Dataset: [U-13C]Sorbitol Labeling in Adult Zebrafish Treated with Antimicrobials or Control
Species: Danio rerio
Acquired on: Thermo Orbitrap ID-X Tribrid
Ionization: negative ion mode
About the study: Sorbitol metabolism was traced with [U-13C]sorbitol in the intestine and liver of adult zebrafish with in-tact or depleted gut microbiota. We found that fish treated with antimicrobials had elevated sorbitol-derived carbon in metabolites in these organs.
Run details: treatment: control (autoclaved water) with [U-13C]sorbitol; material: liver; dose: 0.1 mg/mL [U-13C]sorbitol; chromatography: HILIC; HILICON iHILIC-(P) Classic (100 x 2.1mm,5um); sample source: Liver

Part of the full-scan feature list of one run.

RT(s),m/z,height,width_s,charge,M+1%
278,85.029,6.0e3,11,-,-
278,179.067,4.9e3,9,-,-
278,191.019,3.5e3,13,-,-
278,176.095,3.4e3,8,-,-
278,127.897,3.3e3,14,-,-
279,182.989,1.1e5,5,1,1
279,111.009,2.0e4,11,-,-
279,226.012,5.7e3,10,-,-
280,190.035,7.7e3,13,-,-
280,151.029,6.0e3,7,-,-
280,158.118,3.8e3,11,-,-
280,173.009,1.3e4,12,-,-
281,143.035,7.5e4,8,1,3
281,99.009,6.3e4,5,1,2
281,102.056,1.4e4,9,-,-
281,210.044,6.1e3,10,-,-
281,88.041,5.2e3,5,-,-
281,190.037,3.9e3,5,-,-
281,165.019,1.3e4,9,-,-
281,208.987,7.2e3,2,1,9
281,152.048,4.9e3,9,-,-
281,210.046,4.5e3,5,-,-
281,85.030,3.4e3,8,-,-
282,263.041,5.4e3,13,1,13
282,92.034,3.4e3,2,-,-
283,71.014,7.1e3,16,-,-
283,88.004,4.0e3,9,-,-
284,165.021,6.6e3,8,-,-
284,206.103,5.5e3,7,-,-
284,111.009,5.5e3,4,-,-
284,112.988,3.5e3,6,-,-
284,68.996,3.2e3,4,-,-
285,171.027,1.4e4,8,-,-
285,267.065,4.7e3,4,-,-
286,89.019,6.5e3,8,-,-
286,206.105,4.0e3,6,-,-
286,384.153,4.0e3,8,1,34
286,89.060,3.3e3,4,-,-
286,89.015,3.1e3,12,-,-
286,91.031,5.7e3,7,-,-
287,281.052,1.5e4,12,1,12
287,201.040,6.8e3,5,-,-
287,255.021,3.2e3,16,-,-
287,293.178,3.1e3,4,-,-
287,196.028,3.1e3,7,-,-
287,182.990,2.0e4,6,-,-
287,92.035,1.9e4,6,-,-
287,267.068,6.0e3,8,-,-
288,179.056,6.2e3,18,-,-
288,358.109,3.6e3,8,-,-
288,269.078,3.4e3,10,-,-
289,135.031,6.0e3,10,-,-
289,171.029,1.1e4,19,-,-
289,143.036,9.4e3,10,-,-
289,303.051,4.9e3,11,-,-
289,535.156,4.6e3,7,1,25
290,357.106,3.6e4,8,-,-
290,201.038,1.2e4,14,-,-
290,268.071,5.7e3,10,-,-
290,498.359,4.6e3,10,-,-
290,349.077,3.0e3,5,-,-
290,91.031,6.6e3,10,-,-
290,330.070,6.3e3,11,1,12
290,179.058,3.9e3,15,-,-
290,173.424,3.1e3,14,-,-
291,89.051,7.4e3,5,-,-
291,236.007,7.1e3,18,-,-
291,88.989,4.7e3,7,-,-
291,89.000,3.7e3,4,-,-
291,89.034,3.6e3,5,-,-
292,201.040,7.9e3,6,-,-
292,186.047,5.0e3,15,1,21
292,379.088,3.1e3,11,-,-
293,130.089,5.7e3,5,-,-
293,119.036,5.5e3,6,-,-
294,187.043,6.3e4,13,-,-
294,87.009,1.7e4,21,-,-
294,186.046,9.0e3,15,1,12
294,267.068,3.8e3,4,-,-
294,182.989,1.6e4,2,-,-
294,103.041,8.0e3,7,-,-
294,283.267,4.2e3,4,-,-
295,293.178,3.4e3,7,-,-
296,127.004,1.7e4,3,-,-
297,90.029,7.0e3,13,-,-
298,68.996,3.7e3,3,-,-
298,157.125,4.9e3,24,-,-
299,158.120,3.2e3,9,-,-
300,182.989,3.6e4,5,-,-
300,129.019,5.9e3,12,-,-
300,158.119,4.5e3,13,-,-
301,68.996,3.4e3,2,-,-
301,177.041,1.0e5,8,1,3
301,120.038,4.3e3,4,-,-
301,83.026,3.6e3,5,-,-
302,127.004,6.5e4,7,1,2
302,228.995,7.6e3,20,-,-
302,165.076,4.8e3,4,-,-
303,99.009,8.0e3,4,-,-
304,160.062,2.9e4,9,1,5
